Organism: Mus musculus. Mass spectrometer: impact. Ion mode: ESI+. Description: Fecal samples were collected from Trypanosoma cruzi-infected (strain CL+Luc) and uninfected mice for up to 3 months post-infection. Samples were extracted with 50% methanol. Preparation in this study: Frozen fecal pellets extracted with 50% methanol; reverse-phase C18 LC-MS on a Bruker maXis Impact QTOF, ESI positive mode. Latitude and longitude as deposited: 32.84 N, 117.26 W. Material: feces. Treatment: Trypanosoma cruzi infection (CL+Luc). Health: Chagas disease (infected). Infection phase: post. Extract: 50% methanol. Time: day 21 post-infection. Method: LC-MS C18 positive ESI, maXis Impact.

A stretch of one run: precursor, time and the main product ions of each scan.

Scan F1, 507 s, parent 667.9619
[87.0497,27]
[99.0862,28]
[115.0810,29]
[117.0611,27]
[117.0965,93]
[133.0915,22]
[157.1098,21]
[175.1377,88]
[313.2010,24]
[331.2111,23]
[371.2415,28]
[389.2155,29]
[389.2529,39]
[429.2784,19]
[447.2595,25]
[447.2915,37]
[496.2163,19]
[505.2964,25]
[506.3391,20]
[563.3393,39]
[610.0763,27]
[610.4074,52]
[610.7431,19]
[611.0757,23]
[621.3844,31]
[622.3885,18]
[641.4380,70]
[641.9278,41]
[660.4052,24]
[660.7397,31]
[664.4050,21]
[664.4478,34]
[664.7649,74]
[665.0981,100]
[665.4286,72]
[665.7693,28]

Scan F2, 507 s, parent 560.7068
[103.0443,13]
[117.0992,36]
[175.1390,21]
[313.1969,17]
[363.1663,18]
[371.2317,18]
[389.2568,20]
[447.2940,29]
[448.3034,16]
[505.3320,20]
[512.3104,12]
[557.3649,52]
[557.6992,55]
[558.0270,48]
[558.3688,16]
[558.7088,13]
[559.1335,100]

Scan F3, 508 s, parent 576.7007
[115.0807,5]
[117.0963,9]
[157.1269,5]
[175.1396,6]
[255.1600,8]
[313.1989,7]
[371.2476,6]
[389.2574,11]
[407.1942,7]
[418.2335,5]
[447.2973,11]
[505.2866,6]
[505.3328,7]
[563.3776,8]
[573.3747,13]
[573.4340,6]
[575.0040,10]
[576.6974,100]

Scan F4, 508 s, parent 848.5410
[99.0848,6]
[115.0805,7]
[117.0968,26]
[157.1092,12]
[175.1384,23]
[186.1297,10]
[210.0462,12]
[215.1521,7]
[224.0614,8]
[233.1780,16]
[322.0940,9]
[380.1388,15]
[389.2556,12]
[438.1808,28]
[447.2957,12]
[496.2190,24]
[497.2226,6]
[554.2609,13]
[603.4141,6]
[612.3101,11]
[632.4298,6]
[661.4568,6]
[670.3411,6]
[690.4765,8]
[719.4974,7]
[808.0035,14]
[840.0253,100]
[840.5275,94]
[841.0272,71]
[841.5313,27]
[842.0301,8]
[844.5189,16]
[845.0161,29]
[845.5269,31]
[846.0378,34]
[846.5587,72]

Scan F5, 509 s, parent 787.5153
[81.0398,3]
[87.0515,3]
[99.0870,3]
[103.0459,2]
[108.0924,2]
[115.0835,2]
[117.0980,8]
[133.0907,2]
[157.1241,4]
[175.1396,9]
[186.1266,3]
[233.1785,4]
[235.1211,2]
[244.1681,2]
[291.2240,2]
[313.2000,2]
[331.2124,3]
[333.1504,2]
[371.2431,2]
[389.2534,3]
[391.2017,3]
[447.3006,2]
[449.2350,2]
[505.3330,3]
[565.3153,2]
[621.4257,2]
[623.3593,2]
[681.4078,2]
[727.4825,2]
[739.4501,3]
[740.4468,2]
[783.8674,2]
[784.5508,2]
[785.4793,2]
[785.9792,2]
[787.5126,100]

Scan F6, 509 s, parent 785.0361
[87.0512,11]
[99.0863,27]
[103.0482,27]
[108.0937,30]
[115.0834,23]
[117.0969,83]
[118.0992,13]
[131.0736,26]
[137.1145,12]
[157.1097,24]
[157.1271,29]
[166.1343,13]
[175.1376,100]
[186.1275,39]
[215.1476,13]
[215.1683,14]
[233.1770,63]
[234.1817,12]
[235.1186,16]
[291.2195,19]
[313.2048,17]
[333.1464,11]
[371.2349,11]
[389.2532,32]
[449.2372,13]
[507.2752,17]
[545.3582,13]
[565.3135,21]
[623.3534,12]
[681.4072,21]
[739.4483,17]
[781.0183,27]
[781.5132,48]
[782.0162,27]
[782.5248,16]
[783.4638,12]

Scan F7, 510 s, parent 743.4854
[81.0381,2]
[87.0503,1]
[99.0864,4]
[103.0435,3]
[115.0835,2]
[117.0969,7]
[133.0915,2]
[147.0705,2]
[157.1103,2]
[157.1265,2]
[172.0939,1]
[175.1386,6]
[186.1284,3]
[201.1158,2]
[233.1793,4]
[291.2210,2]
[329.1965,1]
[331.2098,2]
[389.2558,3]
[419.2249,3]
[447.3006,2]
[448.3094,2]
[477.2651,3]
[505.3338,2]
[535.3110,4]
[563.3796,2]
[593.3513,2]
[651.4155,2]
[652.4041,1]
[683.4620,2]
[683.7888,1]
[709.4327,3]
[710.4390,2]
[741.1000,1]
[741.4460,3]
[743.4869,100]

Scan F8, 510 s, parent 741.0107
[87.0510,29]
[89.0681,28]
[99.0877,25]
[103.0455,33]
[115.0796,23]
[116.0836,22]
[117.0978,100]
[133.0924,20]
[157.1278,62]
[175.1376,77]
[205.1143,21]
[215.1451,19]
[233.1777,71]
[313.2040,26]
[361.1857,24]
[389.2509,52]
[419.2265,25]
[447.2925,23]
[477.2674,41]
[478.2721,19]
[505.3317,26]
[535.3066,24]
[563.3719,19]
[593.3447,19]
[651.3903,36]
[678.7758,31]
[679.1144,28]
[679.4493,43]
[683.4566,26]
[683.7903,34]
[709.4400,18]
[733.7901,26]
[734.1249,18]
[737.4921,58]
[737.8046,32]

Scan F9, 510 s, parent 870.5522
[99.0875,7]
[117.0964,14]
[157.1084,11]
[157.1285,7]
[175.1370,8]
[186.1305,10]
[210.0480,11]
[233.1784,9]
[244.1705,5]
[313.1996,5]
[366.1245,12]
[389.2545,9]
[424.1634,23]
[447.2946,8]
[482.2027,20]
[505.3323,7]
[540.2481,17]
[541.2492,5]
[563.3774,6]
[598.2886,12]
[656.3315,7]
[719.4969,8]
[719.9969,6]
[786.5381,9]
[787.0480,11]
[787.5543,6]
[862.0388,98]
[862.5403,100]
[863.0408,58]
[863.5433,21]
[864.0379,7]
[866.5275,9]
[867.0267,12]
[867.5436,10]
[868.0462,12]
[868.5645,22]

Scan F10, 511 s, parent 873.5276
[99.0866,3]
[117.0967,7]
[157.1266,4]
[175.1386,6]
[210.0471,4]
[233.1815,3]
[308.0822,4]
[313.1997,3]
[366.1226,7]
[424.1634,20]
[425.1653,4]
[482.2032,16]
[483.2034,4]
[540.2458,9]
[563.3238,3]
[598.2866,7]
[656.3251,5]
[661.4509,3]
[661.9549,3]
[690.9764,3]
[719.4918,3]
[719.9957,4]
[748.5233,4]
[786.5427,13]
[787.0404,13]
[787.5506,6]
[862.0388,74]
[862.5403,84]
[863.0406,43]
[863.5442,12]
[864.0457,6]
[869.5487,4]
[870.0292,7]
[870.5273,6]
[871.0138,4]
[873.5305,100]

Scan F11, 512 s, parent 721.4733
[99.0866,3]
[103.0453,3]
[115.0801,2]
[117.0966,6]
[157.1109,2]
[157.1266,3]
[175.1376,5]
[186.1299,2]
[233.1796,3]
[291.2253,1]
[313.2031,3]
[371.2395,1]
[375.1997,3]
[389.2544,4]
[433.2439,3]
[447.2899,2]
[448.2974,1]
[491.2853,4]
[505.3316,2]
[549.3226,3]
[607.3686,4]
[608.3707,1]
[659.4377,1]
[664.1030,2]
[664.4426,1]
[665.4047,3]
[666.4265,1]
[692.4753,2]
[697.4119,1]
[718.1213,7]
[718.4518,7]
[718.7938,3]
[719.1259,4]
[719.4655,2]
[719.7726,2]
[721.4742,100]

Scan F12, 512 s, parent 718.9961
[87.0505,35]
[99.0876,54]
[103.0461,48]
[108.0934,28]
[115.0813,47]
[117.0972,99]
[157.1269,51]
[166.0968,22]
[175.1389,100]
[177.1198,21]
[186.1292,58]
[233.1795,58]
[313.2036,31]
[314.2052,21]
[331.2115,23]
[375.1976,39]
[389.2528,86]
[429.2880,32]
[433.2386,48]
[447.2994,59]
[448.2962,21]
[505.3419,29]
[531.3300,19]
[549.3309,33]
[563.3685,23]
[607.3649,47]
[608.3723,24]
[621.4166,22]
[658.7869,39]
[664.4346,30]
[665.4002,29]
[666.3918,20]
[679.4553,21]
[692.4708,23]
[692.9812,20]
[715.4714,52]

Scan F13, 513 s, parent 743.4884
[87.0503,3]
[99.0870,3]
[103.0439,2]
[115.0817,2]
[117.0979,9]
[131.0779,2]
[147.0735,3]
[157.1283,4]
[172.0955,2]
[175.1377,9]
[177.1182,3]
[186.1278,2]
[197.1227,2]
[233.1776,4]
[313.2027,2]
[331.2135,4]
[361.1794,2]
[389.2526,2]
[419.2272,2]
[447.2883,2]
[477.2690,3]
[505.3308,2]
[535.3038,2]
[593.3561,3]
[651.3935,3]
[683.4528,3]
[683.7831,3]
[684.1068,3]
[688.7907,2]
[709.4313,4]
[710.4357,3]
[738.4498,3]
[740.4631,2]
[741.1045,4]
[741.4471,5]
[743.4860,100]

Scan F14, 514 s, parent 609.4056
[103.0451,24]
[117.0966,68]
[133.0912,23]
[157.1271,19]
[175.1373,45]
[233.1825,16]
[313.2045,33]
[331.2120,30]
[371.2440,23]
[382.2148,17]
[389.2501,33]
[396.1313,18]
[447.2951,42]
[451.2205,25]
[454.1741,17]
[487.3238,16]
[498.2935,17]
[505.3345,35]
[509.2535,24]
[527.3094,19]
[551.3801,26]
[551.7062,24]
[552.0408,18]
[563.3759,31]
[606.0589,77]
[606.3969,100]
[606.7277,51]
[607.0565,26]
[607.3912,16]

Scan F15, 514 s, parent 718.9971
[99.0886,47]
[101.1037,20]
[103.0429,22]
[115.0841,32]
[117.0977,100]
[131.0755,24]
[133.0932,29]
[157.1074,37]
[157.1282,48]
[175.1372,47]
[186.1273,26]
[210.0481,30]
[233.1788,62]
[375.2034,38]
[389.2564,42]
[433.2445,27]
[447.2943,34]
[448.2969,21]
[491.2784,35]
[505.3376,34]
[549.3326,41]
[579.3812,23]
[607.3629,26]
[608.3756,22]
[658.7593,22]
[659.1066,42]
[664.0984,25]
[665.4036,43]
[666.4059,27]
[692.4715,21]
[714.9711,26]
[715.4905,62]
[715.9798,22]
[716.4209,29]
[716.7609,50]
[717.0958,34]

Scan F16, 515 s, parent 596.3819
[87.0518,3]
[103.0444,6]
[117.0976,15]
[133.0901,4]
[147.0705,4]
[157.1087,3]
[157.1287,5]
[175.1384,10]
[313.2019,7]
[331.2113,11]
[352.1129,4]
[371.2449,4]
[389.2232,6]
[389.2539,18]
[390.2517,4]
[407.1880,9]
[429.2851,3]
[447.2940,15]
[447.7625,3]
[448.2965,5]
[465.2323,6]
[476.2838,5]
[505.3002,10]
[505.3373,9]
[534.8337,4]
[563.3796,8]
[581.3110,7]
[594.7036,4]
[596.3814,100]

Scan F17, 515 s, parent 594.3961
[99.0884,19]
[117.0978,59]
[133.0943,20]
[157.1294,24]
[175.1383,57]
[186.1292,20]
[191.0943,17]
[233.1783,42]
[313.2055,37]
[331.2153,24]
[371.2399,16]
[389.2538,42]
[407.1930,41]
[418.2478,22]
[429.2860,17]
[447.2909,56]
[448.2615,14]
[448.2971,15]
[465.2359,20]
[476.2806,20]
[505.3069,24]
[505.3341,36]
[534.8250,21]
[563.3793,25]
[581.3160,27]
[591.0399,38]
[591.3831,100]
[591.7207,81]
[592.0569,64]
[592.3821,35]

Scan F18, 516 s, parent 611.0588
[99.0887,5]
[103.0466,5]
[117.0959,18]
[131.0761,5]
[133.0937,10]
[157.1079,6]
[175.1389,9]
[186.1272,6]
[255.1635,8]
[313.2001,9]
[331.2122,7]
[338.0906,11]
[369.3587,6]
[371.2426,12]
[389.2570,25]
[396.1354,8]
[440.2523,7]
[447.2970,16]
[451.2148,8]
[454.1760,5]
[498.2886,8]
[505.3377,12]
[527.3165,8]
[551.3808,12]
[551.7095,20]
[552.0394,7]
[552.3782,6]
[556.3371,7]
[563.3798,8]
[567.3000,8]
[609.3622,7]
[611.0570,100]

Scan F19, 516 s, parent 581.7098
[99.0866,4]
[103.0435,4]
[117.0977,14]
[151.0733,4]
[175.1393,9]
[186.1285,4]
[255.1635,4]
[313.2013,10]
[331.2127,12]
[363.1602,4]
[371.2433,6]
[389.2535,13]
[390.2727,3]
[421.2153,4]
[425.7590,4]
[429.2859,3]
[447.2954,10]
[454.2711,4]
[479.2498,5]
[483.2811,3]
[505.3342,8]
[512.3116,5]
[537.2934,7]
[562.0430,3]
[563.3773,4]
[570.3576,4]
[570.8480,4]
[581.7071,100]

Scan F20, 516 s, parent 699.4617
[87.0510,1]
[89.0660,2]
[99.0871,2]
[115.0797,2]
[117.0619,4]
[117.0963,4]
[133.0923,2]
[157.1105,4]
[175.1370,6]
[177.1127,1]
[233.1777,3]
[255.1594,1]
[313.2028,3]
[331.2092,1]
[371.2427,2]
[389.2217,2]
[389.2477,3]
[447.2619,3]
[447.3025,2]
[503.3179,1]
[505.3003,3]
[505.3338,2]
[563.3475,3]
[621.3898,2]
[639.4227,3]
[639.7600,4]
[640.0958,3]
[670.4608,2]
[670.9598,2]
[679.4240,2]
[690.4312,2]
[696.0967,1]
[697.0875,6]
[697.4171,9]
[697.7514,4]
[699.4615,100]

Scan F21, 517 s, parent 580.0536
[87.0516,26]
[99.0875,16]
[103.0465,21]
[115.0805,15]
[117.0986,69]
[151.0740,15]
[157.1244,13]
[175.1395,38]
[235.1224,13]
[308.0770,14]
[313.2014,31]
[331.2144,22]
[363.1674,26]
[371.2417,27]
[389.2521,42]
[396.2259,16]
[421.2079,15]
[447.2916,39]
[448.2953,13]
[461.2786,16]
[479.2510,14]
[483.2860,13]
[487.3234,18]
[505.3284,28]
[537.2886,19]
[541.3306,15]
[563.3804,23]
[576.7101,66]
[577.0424,100]
[577.2841,39]
[577.3809,50]
[578.3384,16]

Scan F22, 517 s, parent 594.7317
[99.0874,15]
[103.0451,13]
[117.0958,29]
[133.0914,8]
[175.1372,24]
[210.0481,11]
[313.2009,9]
[331.2133,14]
[352.1023,18]
[371.2445,10]
[389.2517,25]
[390.2538,13]
[403.2249,8]
[407.1960,15]
[410.1444,8]
[447.2936,23]
[503.3246,9]
[505.3367,22]
[563.3676,12]
[564.3849,8]
[581.3266,10]
[591.3841,71]
[591.7214,100]
[592.0549,68]
[592.3931,27]
[592.7294,9]

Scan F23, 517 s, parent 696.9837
[108.0930,24]
[115.0815,43]
[117.0602,22]
[117.0972,100]
[133.0911,36]
[157.1096,22]
[157.1275,47]
[175.1389,75]
[210.0474,21]
[215.1464,23]
[233.1785,50]
[291.2225,21]
[313.2021,53]
[331.1772,26]
[389.2171,31]
[389.2543,66]
[438.1881,21]
[447.2687,27]
[496.2151,20]
[505.3372,38]
[563.3441,32]
[621.3794,48]
[634.7559,22]
[639.4260,43]
[639.7640,47]
[640.1016,44]
[670.4634,27]
[670.9557,22]
[679.4284,43]
[689.7532,57]
[690.0987,28]
[690.4260,33]
[693.4721,52]
[694.4344,34]
[694.7584,23]
[695.4325,28]

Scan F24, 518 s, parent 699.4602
[99.0864,3]
[117.0579,2]
[117.0965,7]
[133.0930,2]
[157.1086,4]
[175.1014,2]
[175.1385,5]
[186.1306,2]
[235.1646,1]
[255.1612,2]
[371.2382,1]
[389.2195,3]
[389.2506,4]
[447.2458,1]
[447.2870,2]
[505.3005,3]
[505.3361,2]
[563.3427,3]
[563.3842,2]
[621.3860,3]
[639.4308,5]
[639.7665,3]
[640.0953,2]
[644.1058,1]
[644.4368,2]
[644.7681,2]
[670.4557,3]
[670.9564,2]
[679.4416,2]
[694.4159,1]
[694.7677,2]
[696.4412,2]
[697.0870,6]
[697.4172,6]
[697.7510,7]
[699.4614,100]

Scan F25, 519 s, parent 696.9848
[99.0882,35]
[108.0929,30]
[117.0602,23]
[117.0967,100]
[133.0926,23]
[157.1087,41]
[157.1265,35]
[175.1394,60]
[177.1176,32]
[233.1788,41]
[313.1960,33]
[338.0946,26]
[371.2456,36]
[389.2213,51]
[389.2532,42]
[438.1813,25]
[447.2539,35]
[447.2946,29]
[505.3124,43]
[563.3710,40]
[621.3765,28]
[639.4243,63]
[639.7646,52]
[640.0930,28]
[640.4269,24]
[670.4568,51]
[679.4225,38]
[681.4365,27]
[689.7633,38]
[690.0984,31]
[690.4176,24]
[693.9811,26]
[694.4274,24]
[694.7714,33]
[695.1059,25]
[695.4416,26]

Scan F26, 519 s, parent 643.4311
[99.0855,2]
[115.0810,3]
[117.0965,8]
[133.0927,4]
[175.1366,4]
[233.1774,3]
[275.1510,3]
[371.2441,3]
[389.2262,3]
[389.2516,3]
[409.2753,2]
[447.2940,5]
[463.2949,3]
[483.2943,2]
[505.2882,3]
[542.2418,2]
[553.2898,2]
[581.0616,3]
[581.3221,3]
[581.3963,3]
[581.7231,2]
[619.3616,3]
[640.0747,9]
[640.3312,3]
[640.4270,37]
[640.7505,6]
[640.9285,19]
[641.0804,5]
[641.4363,100]
[641.8265,5]

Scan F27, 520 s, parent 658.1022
[87.0506,8]
[99.0871,11]
[103.0460,10]
[115.0805,10]
[117.0973,28]
[133.0932,14]
[157.1093,10]
[157.1263,9]
[175.1377,27]
[177.1168,9]
[210.0475,9]
[313.2019,9]
[338.0919,8]
[371.2458,12]
[389.2519,15]
[447.2947,20]
[455.2590,8]
[505.3388,8]
[596.0765,11]
[596.3976,10]
[600.0682,22]
[600.4039,17]
[600.7404,16]
[621.4164,11]
[633.7109,9]
[654.7606,73]
[655.0983,100]
[655.4267,46]
[655.6934,11]
[655.7654,23]
[655.9584,8]
[656.0944,8]

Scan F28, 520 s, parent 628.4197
[81.0381,13]
[99.0879,28]
[103.0464,17]
[115.0822,17]
[117.0960,35]
[157.1272,23]
[175.1367,43]
[331.2124,30]
[345.2026,15]
[382.1147,14]
[389.2554,39]
[419.2617,20]
[429.2928,23]
[445.2750,15]
[447.2981,27]
[505.3390,35]
[563.3732,25]
[566.3839,20]
[566.7131,14]
[570.7124,18]
[603.4077,17]
[621.4183,36]
[625.4001,100]
[625.7364,73]
[626.0711,54]
[626.3956,60]
[626.7299,30]

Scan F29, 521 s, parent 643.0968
[99.0880,7]
[103.0460,5]
[117.0959,17]
[133.0905,6]
[157.1081,4]
[157.1282,6]
[175.1380,14]
[233.1807,4]
[313.2011,4]
[331.2147,9]
[389.2570,14]
[410.1446,4]
[429.2825,5]
[447.2948,10]
[495.2382,4]
[505.3343,6]
[553.2792,6]
[563.3765,5]
[580.7333,4]
[581.0675,7]
[581.3962,7]
[585.7307,7]
[611.3195,6]
[621.4139,4]
[639.3978,4]
[639.7319,6]
[640.0850,38]
[640.4233,68]
[640.7518,29]
[640.9290,30]
[641.0815,11]
[641.4346,100]

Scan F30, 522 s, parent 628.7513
[59.0586,18]
[87.0507,33]
[99.0887,25]
[108.0903,17]
[115.0823,22]
[117.0973,64]
[133.0922,21]
[147.0719,20]
[157.1271,20]
[175.1372,75]
[186.1308,20]
[210.0503,17]
[233.1771,19]
[255.1633,23]
[313.1983,17]
[371.2432,20]
[389.2543,47]
[411.2268,22]
[447.2968,34]
[451.2152,18]
[463.2958,20]
[505.3027,19]
[505.3376,35]
[563.3796,29]
[566.3912,18]
[566.7224,20]
[571.3903,23]
[609.3687,18]
[610.7367,30]
[625.3380,28]
[625.4005,91]
[625.7422,88]
[626.0781,100]
[626.4016,48]
[626.7430,28]
[626.9185,21]
